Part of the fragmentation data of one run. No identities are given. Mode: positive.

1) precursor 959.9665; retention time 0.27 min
365.1052	999
381.0758	428
203.0519	357
261.0335	274
455.1268	246
617.1669	226
366.1082	202
502.1549	186
160.0377	155
245.8968	147
383.0648	143
311.0608	139
699.1241	139
808.0175	139
850.0537	135
167.0255	131
275.0179	131
293.0459	131
572.1443	131
189.0389	127
304.9999	123
348.9608	123
440.1284	123
501.1317	123
686.6412	123
858.2676	123
439.1335	119
569.1380	119
708.2077	119
959.9774	119
387.0917	115
198.9847	111
252.2494	111
342.9420	111
265.0104	107
288.9908	107

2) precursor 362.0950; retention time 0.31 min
163.0583	999
145.0486	932
85.0270	416
127.0368	381
281.0753	359
97.0265	213
273.0687	151
180.0837	135
203.0507	119
261.0262	116
101.0189	113
200.0441	113
236.0717	113
164.0612	111
182.1095	97
360.1320	95
325.1072	92
293.0501	89
166.0811	86
316.1527	86
99.0349	84
203.0208	78
150.0955	73
118.9408	67
146.0484	67
115.0405	65
222.0269	65
234.0513	65
264.0574	65
110.9759	59
136.0640	59
190.9630	59
156.0963	57
177.0138	57
182.0564	57
324.8958	57

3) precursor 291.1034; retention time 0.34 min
291.1025	999
204.9785	190
243.9482	143
220.0367	139
243.0684	115
116.0756	99
245.9691	83
132.0504	79
144.1035	75
213.0310	75
100.9879	71
188.9201	71
215.0816	71
268.9871	71
262.9965	55
127.0262	52
289.0869	52

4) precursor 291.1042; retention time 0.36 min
291.1035	999
289.0900	109
112.0894	105
251.0039	102
203.0194	93
223.0110	93
106.9402	77
211.2096	73
88.9492	70
136.9546	70
222.0307	70
228.0538	70
267.0176	67
206.9566	61
208.9732	57
172.9514	54
249.9766	54
273.9601	54
285.0097	54
192.9754	45

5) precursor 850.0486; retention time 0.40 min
807.9925	999
850.0492	154
809.0253	125
317.9307	123
451.9568	89
675.9846	76
809.9979	71
523.9624	58
444.4603	56
697.9082	56
207.0000	54
225.9294	54
528.5144	54
225.0299	52
418.7751	50
636.4736	50
155.9871	48
243.9388	48
245.9348	45
546.9294	43
620.9367	43
755.8469	43

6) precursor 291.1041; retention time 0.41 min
291.1041	999
280.9004	121
238.9149	110
200.9844	102
218.9344	102
124.0477	98
129.0579	86
135.0236	82
162.9726	78
132.0651	74
273.0524	74
269.9807	71
139.0371	67
88.9303	55
98.9747	55

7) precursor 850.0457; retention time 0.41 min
808.0002	999
696.0046	123
268.0002	117
675.9788	117
173.9964	111
810.0186	111
431.9489	108
320.9051	105
404.8541	105
655.9896	105
676.5295	99
264.9364	78
388.8005	78
297.0377	75
241.9580	72
268.9336	72
545.8662	72
168.1037	69
247.9440	69
317.9241	66
175.9888	63
231.0790	63
243.0688	63
244.9160	63
390.9868	63
388.9891	60
813.1727	60
245.9319	57
467.7449	57
563.9575	57
707.6672	57
806.0204	57
201.9660	54
266.9430	54
291.1131	54
544.0307	54

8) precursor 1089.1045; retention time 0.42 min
150.0900	999
168.1023	461
151.0921	144
135.0663	119
167.0465	70
261.0559	57
872.3483	52
169.0865	51

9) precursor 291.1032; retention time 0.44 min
291.1066	999
239.0040	134
109.0261	121
274.0870	117
156.0078	100
143.0009	84
232.8898	84
229.0628	79
227.8823	54

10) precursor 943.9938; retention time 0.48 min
943.9940	999
535.9138	148
814.7238	122
218.0843	105
690.4792	105
558.8174	96
585.7291	96
500.9164	87
453.1647	83
468.9363	83
698.8780	83
806.3991	83
884.6454	79
612.7762	74
597.7607	70
653.8237	65
784.8844	65
379.1275	61
687.8400	61
849.9703	61
458.8342	57
735.8989	52
750.0217	52
562.9735	48
856.6669	48

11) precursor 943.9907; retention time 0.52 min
943.9929	999
543.0498	155
234.1047	145
507.4923	135
129.9877	125
275.1073	110
773.4133	105
734.7245	100
360.8113	95
853.8383	95
920.6796	95
642.7097	90
672.6576	90
675.5541	90
509.3641	85
565.9524	85
839.7958	85
680.4254	65
929.2223	65
475.8062	60
789.2459	60
818.9065	60
574.8278	55

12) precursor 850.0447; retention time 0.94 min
807.9944	999
850.0486	292
808.9948	237
543.9622	152
655.9788	152
809.0554	148
449.9572	123
675.9741	123
676.9745	123
695.0007	114
334.7978	110
451.9408	102
561.9789	102
796.4908	97
243.9366	93
511.9234	93
684.8715	93
808.1589	93
175.9875	89
229.9085	89
256.9671	89
475.9509	89
527.9526	89
716.3637	89
245.9311	85
713.5081	85
761.0665	80
154.9980	76
339.9402	76
808.0980	76
431.9264	72
583.9656	72
787.7709	72
221.9492	68
297.9139	68
319.9283	68

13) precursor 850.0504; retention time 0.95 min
808.0022	999
809.0063	250
245.9460	83
708.4838	83
411.9367	78
251.9243	76
324.9314	76
303.1067	68
391.9391	63
655.9425	63
675.9644	63
480.0090	57
563.9515	57
801.8687	57
831.4546	57
283.9641	55
657.9310	55
763.5154	55
175.9934	52
332.8904	52
755.2952	52
808.0796	52
812.8767	52
647.1070	50
673.1323	50
756.7942	50
760.7614	50
737.7850	47
808.3270	47
155.9680	44
250.9089	44
330.8842	44
744.9289	44
634.6718	42
646.9818	42
801.0562	42

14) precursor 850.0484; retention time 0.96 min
807.9959	999
850.0576	251
183.9521	236
808.3652	172
244.9237	148
543.9607	138
336.9315	133
349.9503	133
608.9983	133
677.9346	133
317.9213	118
675.9987	118
693.9824	118
488.7961	113
339.9336	98
185.9376	93
694.9812	93
698.8751	93
337.9467	89
740.7819	89
809.0056	89
809.0305	89
335.9462	84
707.2536	84
688.7721	74
714.0554	74
801.8750	74
585.8265	69
729.7303	69
773.8002	69
808.9191	69
809.9914	69
538.9101	64
173.9907	59
563.9828	59
650.9611	59

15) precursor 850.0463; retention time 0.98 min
807.9985	999
809.0101	258
850.0580	213
175.9769	160
543.9630	160
733.1122	155
429.9575	151
245.9316	142
471.9128	138
843.7884	138
756.0087	120
810.0059	120
289.1230	115
724.8278	115
419.6686	111
164.9172	107
563.9634	107
212.9136	102
808.0947	102
289.9383	93
628.8038	93
539.0869	89
241.9520	84
303.0344	84
713.8809	84
731.9567	84
318.9225	80
450.8275	80
248.9134	75
250.9103	75
421.2687	75
544.9678	75
718.0235	75
243.9401	71
431.9396	71
802.1926	71

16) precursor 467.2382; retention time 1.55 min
467.2385	999
205.1280	108
160.0800	71
444.0648	69
115.0560	63
291.0156	63
163.0356	59
97.0590	57
83.0489	51
183.0745	51
287.0526	51
403.1407	51
426.9233	51
127.0501	49
146.0239	47
177.0555	47
414.0610	47
395.1218	43
132.0768	41
316.1238	41
383.0700	41
163.0576	39
255.0397	39
402.1339	39
425.0313	39
464.1702	39
109.0693	37
160.0600	37
205.0171	37
295.9932	37
389.0402	37
462.4549	37
183.0553	35
210.0171	35
213.0741	35
305.0328	35

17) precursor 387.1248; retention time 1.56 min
177.0537	999
145.0278	261
387.1273	223
178.0578	106
267.0086	59
273.0663	54
139.0795	53
176.9778	45
149.0702	43
348.8607	40

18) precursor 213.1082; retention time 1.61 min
213.1067	999
143.9962	122
137.0354	78
125.9861	68

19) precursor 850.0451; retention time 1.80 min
807.9966	999
320.9102	176
320.1366	161
675.9969	133
191.0943	118
634.7027	110
807.5162	106
369.0374	98
379.9733	98
748.0936	98
403.0267	94
415.1351	94
203.1316	90
808.9925	90
247.0322	82
164.9563	78
258.9735	78
469.4834	78
111.1190	74
353.9951	74
319.9308	71
386.1383	71
509.0665	71
550.1257	71
737.2000	71
744.8964	71
806.8781	71
809.9973	71
291.0092	67
504.0087	67
510.7426	67
409.1086	63
645.0632	63
798.2071	63
847.1967	63
687.0419	59

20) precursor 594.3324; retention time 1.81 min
415.2537	999
594.3367	733
457.1133	557
577.1553	537
325.0685	390
355.0809	288
337.0707	285
379.0774	280
89.0589	253
295.0584	202
578.1545	191
403.0790	188
559.1490	185
133.0854	182
307.0595	177
427.0985	167
391.0771	166
349.0665	165
475.1144	165
416.2644	162
439.1003	133
499.1208	133
409.0962	132
481.1051	116
321.0744	114
375.0815	108
541.1313	104
421.0941	97
297.0743	93
322.0804	93
365.0944	88
219.0271	87
553.2526	87
511.1265	84
326.0707	80
189.0179	75

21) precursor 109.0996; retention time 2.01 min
109.1003	999
87.0027	459
96.0098	251
81.0714	128

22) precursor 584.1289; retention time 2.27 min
437.0793	999
455.0929	500
584.1226	458
456.0970	430
433.1119	389
524.6097	340
387.0350	333
399.0326	291
405.0554	278
335.0517	250
438.0894	250
489.0636	250
213.0603	243
375.0360	243
229.0522	208
327.0694	208
581.2837	201
506.0767	194
166.9669	187
416.0726	187
470.0795	187
207.0587	180
416.9897	180
565.1531	166
199.1271	160
265.0868	160
314.0720	160
371.0417	160
388.0435	160
406.0556	160
417.0444	160
501.0762	160
175.0958	153
351.0710	153
418.9619	153
434.1162	153

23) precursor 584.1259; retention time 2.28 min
455.0997	999
584.1285	999
230.0426	888
397.0857	629
103.0371	574
309.1079	537
409.0431	537
78.0180	518
538.1088	518
323.1139	500
365.1332	481
207.0671	462
392.9861	462
524.1063	462
519.0728	444
562.0381	444
569.1189	444
335.0475	426
395.1645	426
562.7825	407
153.0448	389
459.0404	389
467.0672	389
577.7682	389
582.1799	389
168.9794	370
437.0930	370
518.1091	370
518.6056	370
581.3242	370
268.0834	351
336.0553	351
337.0729	351
354.1054	351
145.0632	333
239.9987	333

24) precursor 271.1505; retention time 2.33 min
271.1504	999
247.0813	97
121.1030	60
207.0204	47
207.0657	45
109.0260	43
254.0282	41
180.0042	39
219.0891	39
189.1252	34
191.9419	32
194.9814	32
207.1329	24

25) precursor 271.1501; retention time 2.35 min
271.1479	999
207.0251	115
255.2282	115
237.0935	99
247.0830	99
177.0421	95
204.9408	95
195.0157	91
137.0186	83
164.0059	71
264.9121	71

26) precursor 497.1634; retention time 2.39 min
497.1639	999
495.2713	99
233.0315	96
136.0712	93
183.0381	87
145.0425	84
414.8846	81
421.1085	78
464.2647	75
121.0996	72
133.0827	66
251.9957	66
259.0223	66
351.1205	66
322.9739	63
377.1165	63
433.8677	63
95.0093	60
369.9902	60
495.1781	60
162.9771	57
403.1100	54
495.1278	54
152.1030	51
308.9570	51
341.1205	51
369.9240	51
453.2193	51
467.0897	51
258.9613	48
320.1907	48
362.0211	48
149.1285	42
289.0455	42
204.0599	39
293.1432	36

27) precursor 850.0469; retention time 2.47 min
808.0016	999
303.0820	164
666.0784	132
205.8219	121
543.9633	121
809.0089	117
366.1010	114
127.0341	107
616.0560	107
317.9440	100
333.0153	96
457.6858	92
495.0940	92
541.1651	92
243.9399	89
381.9258	89
216.9174	85
248.9698	85
283.1753	85
306.0742	85
257.9507	82
571.2318	82
673.0916	82
251.1261	78
324.9565	78
462.8605	78
529.1272	78
205.1211	75
319.9340	75
323.0707	75
449.1035	75
455.0198	75
530.0015	75
138.0533	71
195.9749	71
247.9230	71

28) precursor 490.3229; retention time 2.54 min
490.3278	999
473.2896	956
147.0975	336
133.0856	284
429.2682	227
339.2201	218
182.0330	183
289.1435	179
177.1115	175
474.2990	175
89.0560	170
228.9745	153
192.9769	148
475.2930	140
207.1246	135
157.0962	131
328.1033	118
453.1651	113
473.7315	113
153.1239	105
209.1516	105
373.0929	105
103.0727	100
297.1855	100
331.0623	100
232.0497	96
373.1212	96
475.0813	96
179.1045	92
325.0152	92
372.2305	92
167.1384	87
177.0509	87
178.1055	87
487.2071	87
227.1650	83

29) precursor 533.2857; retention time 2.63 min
533.2850	999
160.0688	103
205.1298	101
149.0925	67
470.2200	63
207.0611	57
150.0503	55
151.1196	42
94.0303	40
175.0727	40
176.0353	38
244.9761	38
352.1257	38
146.0576	37
243.0744	35
204.1181	34
167.0987	33
229.1082	33
197.0980	30
239.2100	30
253.1530	30
322.1220	30
339.1773	30
488.2396	30
93.0673	29
123.1171	29
227.1776	29
107.0845	28
215.0441	28
286.9272	28
306.8759	28
208.0699	26
366.0862	26
495.1835	25
121.0990	24
270.9840	24

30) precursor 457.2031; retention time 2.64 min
457.2028	999
299.1152	150
253.0276	117
403.1168	113
455.2034	72
107.0890	71
167.0235	71
203.9870	67
235.0088	62
385.1523	62
222.0751	58
367.1299	55
364.2221	49
404.1411	49
125.0977	48
239.1197	48
282.1073	42
322.1197	42
327.1056	42
149.0964	41
247.0797	41
318.1247	41
209.0393	39
231.0690	39
262.0719	39
455.1404	39
191.0238	37
141.0939	35
153.0217	35
173.0756	35
198.0752	35
204.1503	35
255.1269	35
394.9740	35
404.1274	35
414.1538	35

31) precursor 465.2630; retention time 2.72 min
160.0717	999
146.0629	410
463.2139	400
258.0468	368
283.9992	336
351.0792	336
423.6652	305
159.0638	294
445.1753	294
381.0752	273
349.1371	263
382.0328	263
161.0810	252
167.0634	252
289.9714	252
413.2224	242
385.0891	231
183.0751	221
240.1048	221
317.1036	221
253.0139	210
126.0990	189
270.9305	189
420.1935	189
132.9807	179
445.0007	179
207.0629	147
289.2491	147
421.1150	147
337.1554	126
463.1448	126
329.0428	116

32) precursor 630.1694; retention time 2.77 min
303.0846	999
476.1146	461
630.1700	280
465.1376	193
129.0546	186
304.0872	180
449.1407	167
377.0550	146
153.0163	135
177.0539	115
431.1343	103
611.2018	85
477.1132	84
147.0609	81
395.0649	76
85.0280	73
483.1054	53
281.0671	48
359.0422	48
612.2067	47

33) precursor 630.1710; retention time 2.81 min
303.0844	999
301.0746	926
304.0884	437
393.0464	347
609.1861	250
85.0267	232
147.0656	222
465.1281	205
331.0945	194
463.1395	177
476.1213	173
483.1180	173
449.1476	170
413.1300	153
611.1962	153
286.0519	149
153.0187	146
195.0305	146
158.9945	142
343.9760	142
395.0654	142
373.1091	135
177.0510	132
475.1025	132
231.0176	125
137.0651	121
466.1622	114
615.2632	114
630.1656	114
281.2781	111
614.2239	108
426.2172	104
289.1025	101
305.0695	101
159.0260	94
210.9924	94

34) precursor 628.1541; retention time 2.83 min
301.0704	999
463.1270	342
303.0817	322
628.1561	227
375.0430	211
393.0504	203
449.1504	203
357.0339	195
305.2441	147
323.2602	139
86.0258	131
235.1631	119
353.0567	119
382.1106	111
127.0066	100
127.0373	100
359.0431	100
454.1007	100
609.1932	100
239.2049	96
119.0817	92
211.1124	92
317.0559	92
363.1750	92
476.1113	92
609.1173	92
105.0705	88
116.9626	88
177.1587	88
305.0964	88
588.1953	88
301.0271	84
341.2694	84
447.0533	84
464.1185	84
85.0274	80

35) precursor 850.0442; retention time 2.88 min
807.9971	999
808.9952	190
86.0577	144
367.0961	144
215.1131	133
475.4804	133
269.9500	125
850.0523	125
355.1136	122
160.0743	118
424.0656	110
139.0031	106
510.9245	106
720.0363	106
299.9349	103
557.2897	103
622.9278	103
259.1092	99
675.9887	99
274.1003	91
664.9629	91
750.6166	91
257.1070	87
377.1015	87
414.9716	87
513.8069	87
710.1567	87
846.3625	87
320.9107	84
479.1463	84
847.5092	84
201.1604	80
205.0641	80
254.9581	80
439.0756	80
792.0679	80

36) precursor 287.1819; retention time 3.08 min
287.1819	999
141.0731	175
195.9960	148
268.9725	131
269.1689	126
169.0227	113
130.9938	100
203.9372	92
251.1987	83

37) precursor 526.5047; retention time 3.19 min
456.1634	999
408.1045	947
481.2326	845
403.1337	819
122.0890	794
491.2406	743
507.0864	743
95.0855	691
179.0672	640
289.0615	589
346.2950	589
398.9427	563
507.2277	563
243.1150	538
300.9724	538
371.0358	538
490.9619	538
402.9413	512
407.1805	512
287.0348	487
348.9724	487
382.0882	461
419.0583	435
500.1458	435
308.8867	410
502.0238	410
295.0016	384
507.5010	358
395.1694	307
424.9635	307
432.9889	307
436.7850	307
518.5685	307
391.0114	282

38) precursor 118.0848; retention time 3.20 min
118.0846	999
85.0022	106
91.0497	88

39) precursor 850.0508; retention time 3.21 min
807.9976	999
850.0518	286
675.9760	141
692.1824	133
463.0815	129
232.0715	121
326.1084	121
317.1148	117
505.9124	117
594.4340	109
161.0924	101
120.0492	97
161.0627	97
602.2194	93
191.1394	89
305.0675	89
341.0831	89
496.2213	89
274.1856	85
299.0582	85
319.9460	85
361.0280	85
395.1774	85
636.2381	85
750.4761	85
169.0544	81
577.7358	81
583.9754	81
747.2010	81
756.1540	81
175.9781	77
582.8015	77
847.3946	77
211.9754	72
299.1445	72
399.1731	72

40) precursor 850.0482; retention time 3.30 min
808.0042	999
317.0660	260
809.0062	195
137.9994	167
846.3878	167
175.0748	153
757.6970	153
382.0697	149
675.9580	149
215.1161	144
673.0004	144
177.0498	135
244.9970	130
415.0808	130
165.1231	116
189.1630	116
335.8465	116
808.9203	116
319.9397	112
807.9037	112
378.0994	107
498.4065	107
846.1901	107
455.0966	102
131.0453	98
235.1020	98
245.9074	98
483.5749	98
511.2131	98
779.1483	98
151.0330	93
245.9314	93
630.2264	93
847.3517	93
245.0818	88
359.0905	88

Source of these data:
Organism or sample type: Citrus sinensis
Instrument: maXis 4G
Extract: ethanol (100%)
Material: leaf
Project: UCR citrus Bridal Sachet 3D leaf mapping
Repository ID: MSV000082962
